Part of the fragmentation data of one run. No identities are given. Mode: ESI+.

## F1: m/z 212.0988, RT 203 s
> 50 %: 149.059
10–50 %: 105.033 150.062

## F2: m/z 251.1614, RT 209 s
> 50 %: 251.160
≤ 10 %: 95.052 107.087 113.060 132.083 138.129 143.060 145.016 145.101 151.114 163.053 163.106 175.109 175.132 189.130 190.131 191.141 194.094 199.140 204.092 207.098 215.140 230.096 233.076 233.118 233.171 234.156 235.118

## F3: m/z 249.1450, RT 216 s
> 50 %: 249.145
≤ 10 %: 88.037 96.086 101.059 115.078 117.090 125.096 135.101 135.126 145.100 162.027 163.113 170.035 175.110 177.022 177.053 181.081 183.096 187.148 188.094 189.092 189.150 193.141 195.130 201.088 213.126 232.067 233.123

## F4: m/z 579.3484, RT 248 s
> 50 %: 133.085 177.112 579.349
10–50 %: 89.060 155.101 184.072 199.121 221.137 239.146 243.142 254.142 327.196 337.101 577.335
≤ 10 %: 113.058 117.090 131.073 147.112 168.103 209.084 209.150 219.121 283.176 307.190 309.182 337.197 371.229 393.213

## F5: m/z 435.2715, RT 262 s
> 50 %: 435.270
10–50 %: 155.070 433.212 433.254
≤ 10 %: 99.045 161.091 167.073 173.079 181.051 191.108 195.099 201.110 208.071 213.111 227.135 245.147 251.125 333.204 335.180 347.238 377.227 398.225 401.224 402.216 415.258 417.265 418.266 419.237

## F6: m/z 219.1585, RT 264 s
> 50 %: 127.111 201.146
10–50 %: 128.114 202.154
≤ 10 %: 91.053 109.099 130.043 139.076 145.120 173.135 177.086 183.098 185.111 200.095 202.085 203.064 217.144

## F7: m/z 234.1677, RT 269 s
> 50 %: 217.142
10–50 %: 125.097 217.106
≤ 10 %: 159.120 171.097 173.078 189.111 199.143 217.176 218.108 218.147

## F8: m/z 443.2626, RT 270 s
> 50 %: 123.080 283.152 409.258 425.217 427.246 441.195 443.268
10–50 %: 99.042 111.041 125.093 139.072 149.098 163.113 165.091 167.104 177.054 239.126 265.141 267.161 295.220 389.257 407.239 407.266 408.283 411.245 411.283 429.246 441.252

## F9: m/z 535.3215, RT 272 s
> 50 %: 535.323
10–50 %: 533.309
≤ 10 %: 89.061 133.086 143.103 177.111 189.129 223.094 235.120 249.142 251.129 301.162 327.177 327.210 335.184 349.190 377.197 419.240 435.279 497.291 499.318 516.276 517.287 517.320 518.324 519.248 519.323 532.303

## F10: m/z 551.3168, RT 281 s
> 50 %: 549.296 549.374 551.319
10–50 %: 125.094 184.075 267.154 290.209 291.213 359.152 435.236 531.290 548.361 549.210
≤ 10 %: 104.109 189.124 251.126 291.160 300.136 335.182 349.198 365.196 382.260 419.203 493.304 532.300 533.314 534.336 548.285

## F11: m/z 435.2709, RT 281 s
> 50 %: 435.270
10–50 %: 433.255
≤ 10 %: 125.096 187.129 189.108 203.115 211.095 213.111 214.114 217.082 227.125 228.132 245.135 246.143 251.166 265.106 277.189 304.158 337.185 381.234 399.238 400.247 415.238 416.242 417.268 419.239 419.278 420.243

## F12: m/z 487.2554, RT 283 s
> 50 %: 227.127 245.137 299.147 469.239
10–50 %: 93.068 95.084 99.041 123.079 125.058 125.095 189.111 199.134 243.125 249.003 269.174 300.146 301.175 435.297 451.229 451.304 453.249 453.282 455.266 470.266 471.261 484.295 485.217 485.279

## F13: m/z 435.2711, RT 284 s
> 50 %: 435.271
10–50 %: 155.070 417.212 433.256
≤ 10 %: 123.041 131.086 173.078 181.050 197.127 209.115 217.106 218.118 219.100 227.124 229.144 231.131 241.141 245.139 247.148 293.174 335.181 345.148 399.235 415.234 415.266 418.214 419.214 419.270

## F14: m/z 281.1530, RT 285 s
> 50 %: 211.074 281.155
10–50 %: 107.047 107.088 117.068 121.097 123.043 133.063 151.076 152.117 163.076 165.085 183.133 192.080 197.058 199.076 213.088 225.090 235.070 251.124 263.161 263.207 265.195
≤ 10 %: 95.113 137.062 155.108 199.126 217.161

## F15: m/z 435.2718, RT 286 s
> 50 %: 435.270
10–50 %: 399.236 433.254
≤ 10 %: 107.083 109.102 125.097 155.068 156.076 173.084 173.119 189.114 217.109 227.126 228.143 229.144 245.136 246.140 319.193 333.209 335.186 377.193 377.227 400.242 401.228 416.230 417.205 417.264 418.261

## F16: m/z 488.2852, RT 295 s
> 50 %: 227.129 245.134 453.248 486.304
10–50 %: 135.114 163.109 171.100 177.089 203.141 209.113 217.110 229.141 283.155 284.158 309.217 433.296 451.273 451.289 453.282 453.335 454.259 455.263 469.233 471.235 471.350
≤ 10 %: 187.106 293.170 468.314

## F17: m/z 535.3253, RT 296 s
> 50 %: 533.308 535.323
10–50 %: 184.071 419.243 477.290 518.322 519.329
≤ 10 %: 124.081 177.054 193.121 227.128 266.160 267.157 279.161 309.168 335.180 375.220 387.238 393.227 479.329 499.294 499.317 501.317 515.292 515.361 517.316 532.299 533.401

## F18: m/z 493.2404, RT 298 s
> 50 %: 493.242
≤ 10 %: 127.111 141.091 165.129 167.106 173.087 181.084 184.067 191.181 209.120 227.159 243.163 249.108 249.141 251.124 263.160 267.119 281.134 290.149 305.137 396.281 454.333 455.269 455.301 456.261 477.248 490.292 491.299

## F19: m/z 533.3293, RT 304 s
> 50 %: 125.095 373.221 387.236 515.323
10–50 %: 111.080 143.106 157.086 171.099 175.095 184.074 189.112 203.130 213.109 217.143 227.127 231.119 245.139 249.146 345.225 355.207 359.236 369.229 374.223 393.223 497.314 516.324 517.327 531.301

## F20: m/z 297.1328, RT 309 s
> 50 %: 133.062 279.228
10–50 %: 96.090 97.103 107.084 125.092 129.052 133.097 139.101 140.116 147.114 159.116 175.151 181.125 195.105 209.151 233.147 237.183 237.218 249.187 260.203 261.222 277.217 279.193 280.168 280.234 281.168 295.184

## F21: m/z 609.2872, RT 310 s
> 50 %: 609.290
10–50 %: 423.196 435.201 607.357
≤ 10 %: 107.082 133.102 173.116 189.112 205.153 209.078 209.114 211.098 227.124 229.135 245.137 307.152 323.229 387.230 417.238 421.181 553.325 571.328 573.341 574.371 589.304 589.346 606.317 606.389

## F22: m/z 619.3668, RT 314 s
> 50 %: 227.128 415.235 616.464 617.369
10–50 %: 117.091 125.094 171.102 175.130 189.110 228.129 245.137 309.208 333.208 397.219 399.232 431.263 459.258 563.355 567.316 581.329 583.350 585.339 599.350 599.432 601.359 602.351 603.337 617.462

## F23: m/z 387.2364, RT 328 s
> 50 %: 369.227
10–50 %: 93.071 95.046 111.078 125.095 139.083 141.092 162.066 179.072 187.098 189.108 201.049 225.160 227.127 237.124 243.089 248.125 265.128 293.210 309.151 323.302 352.210 367.245 368.273 369.271 370.232 371.239 385.223

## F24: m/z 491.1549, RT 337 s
> 50 %: 334.096
10–50 %: 105.033 149.059 475.108
≤ 10 %: 215.022 335.100 371.079

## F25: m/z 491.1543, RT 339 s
> 50 %: 334.095
10–50 %: 105.033 149.059 335.100 475.100 489.312
≤ 10 %: 99.039 123.039 149.086 160.989 183.102 197.006 215.022 285.059 333.149 371.084 389.089 476.112 488.316

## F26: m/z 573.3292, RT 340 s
> 50 %: 189.111 213.111 227.128 261.109 337.104 385.220 399.236 401.218 555.325
10–50 %: 125.095 155.107 157.084 171.100 245.136 263.195 383.201 386.220 387.235 397.218 415.229 537.300 537.347 538.348 539.318 553.338 556.326 557.333 571.339

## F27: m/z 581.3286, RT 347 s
> 50 %: 581.328
10–50 %: 579.348
≤ 10 %: 109.100 125.095 151.110 189.109 227.126 265.140 267.117 267.160 277.179 337.099 363.205 371.243 373.216 375.220 393.221 395.241 399.237 409.222 421.220 422.230 543.333 544.321 561.372 563.329 565.301 578.341

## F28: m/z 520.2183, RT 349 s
> 50 %: 149.059 184.073
10–50 %: 263.236 293.103 337.132 337.271 517.273 517.312 518.321
≤ 10 %: 105.034 107.086 109.098 121.067 127.073 151.110 193.086 203.136 227.124 275.126 294.108 347.222 402.234 418.271 483.333 499.339 501.346 518.392 520.221

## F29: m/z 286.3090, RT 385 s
> 50 %: 284.331 286.310

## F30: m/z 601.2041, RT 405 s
> 50 %: 601.204
10–50 %: 381.095
≤ 10 %: 115.074 125.095 133.085 137.133 163.076 164.077 165.079 173.150 177.110 227.126 233.076 234.086 239.090 295.190 382.097 409.125 479.164 479.218 480.165 563.390 581.422 598.362 598.463 599.313 599.357 599.425

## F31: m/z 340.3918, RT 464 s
> 50 %: 340.394
≤ 10 %: 76.039 85.097 95.084 97.099 109.103 110.101 123.115 125.129 127.106 135.116 147.119 183.209 187.140 211.166 219.104 231.208 273.077 282.278 293.280 294.287 295.188 303.201 321.181 321.260 325.270 338.126 338.273

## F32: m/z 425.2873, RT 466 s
> 50 %: 425.288
10–50 %: 115.111 117.091 173.153 175.136 407.302 423.309
≤ 10 %: 81.030 125.100 133.094 155.101 157.122 163.097 190.170 221.037 231.185 233.175 234.175 264.235 275.198 291.214 324.330 328.301 339.246 388.254 405.344 406.358 410.343

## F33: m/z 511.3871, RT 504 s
> 50 %: 115.111 117.091 173.152
10–50 %: 116.115 174.154 175.132 231.194 233.174 291.213 509.385
≤ 10 %: 81.031 101.095 115.077 176.133 203.180 214.154 232.198 234.177 249.204 307.247 347.284 365.287 367.266 387.268 429.281 465.341 487.324 511.394

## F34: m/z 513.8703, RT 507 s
> 50 %: 115.111 117.091 173.152
10–50 %: 81.031 101.096 174.155 175.133 185.133 214.153 231.196 233.173 307.249 429.287
≤ 10 %: 115.073 116.114 176.134 232.198 234.177 243.175 289.237 291.217 311.218 341.302 369.262 371.240 387.276 427.297 511.402

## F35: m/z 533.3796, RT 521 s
> 50 %: 533.381
10–50 %: 117.090
≤ 10 %: 97.062 115.111 116.078 133.085 157.101 159.142 171.110 173.151 174.156 175.134 176.126 195.098 211.124 231.191 233.115 233.177 241.164 251.125 277.144 291.214 339.285 358.780 467.374 512.398 530.403 531.360

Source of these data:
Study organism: Homo sapiens
MS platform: maXis
Preparation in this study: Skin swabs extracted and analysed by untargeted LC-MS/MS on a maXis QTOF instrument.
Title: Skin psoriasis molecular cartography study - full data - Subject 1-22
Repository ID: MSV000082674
